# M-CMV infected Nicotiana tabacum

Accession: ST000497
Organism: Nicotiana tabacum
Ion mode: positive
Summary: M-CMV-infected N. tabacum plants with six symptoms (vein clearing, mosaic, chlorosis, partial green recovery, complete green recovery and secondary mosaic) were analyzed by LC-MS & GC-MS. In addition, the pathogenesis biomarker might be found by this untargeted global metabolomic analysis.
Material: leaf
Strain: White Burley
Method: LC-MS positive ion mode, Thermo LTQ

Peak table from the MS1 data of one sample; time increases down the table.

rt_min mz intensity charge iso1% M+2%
2.41 190.1 1.0e5 - - -
2.41 152.1 7.3e4 - - -
2.48 262.3 5.3e5 1 15 3
2.53 114.0 4.5e5 1 9 -
2.53 218.2 8.0e4 - - -
2.53 227.1 6.5e4 1 20 -
2.53 300.2 1.1e5 - - -
2.57 95.6 1.1e5 - - -
2.61 306.3 3.0e5 1 17 5
2.62 197.1 7.5e5 - - -
2.62 198.0 2.4e5 1 21 -
2.62 404.0 3.7e5 - - -
2.62 195.9 1.4e5 - - -
2.62 409.2 1.1e5 1 26 8
2.64 170.1 8.3e5 1 14 -
2.64 187.1 1.8e5 1 16 -
2.64 291.1 1.1e5 - - -
2.64 284.0 9.8e4 1 16 16
2.64 360.1 6.5e4 1 25 -
2.64 169.1 3.7e6 - - -
2.64 168.2 5.3e5 - - -
2.64 191.1 4.2e5 1 22 4
2.64 359.1 1.4e5 - - -
2.64 190.2 7.6e4 - - -
2.65 329.3 1.2e5 1 22 8
2.65 324.2 1.1e5 1 16 10
2.65 254.1 7.7e4 1 23 -
2.65 375.1 7.3e4 - - -
2.66 376.2 1.0e5 1 18 -
2.66 368.2 2.5e5 - - -
2.66 606.1 8.1e4 - - -
2.67 185.1 1.1e7 1 10 -
2.67 368.9 2.0e6 1 16 3
2.67 207.1 1.1e6 1 12 -
2.67 391.1 8.7e5 1 14 4
2.67 201.9 4.8e5 - - -
2.67 390.3 2.3e5 - - -
2.67 623.1 1.5e5 1 29 -
2.68 184.1 6.2e5 - - -
2.68 206.2 8.9e4 - - -
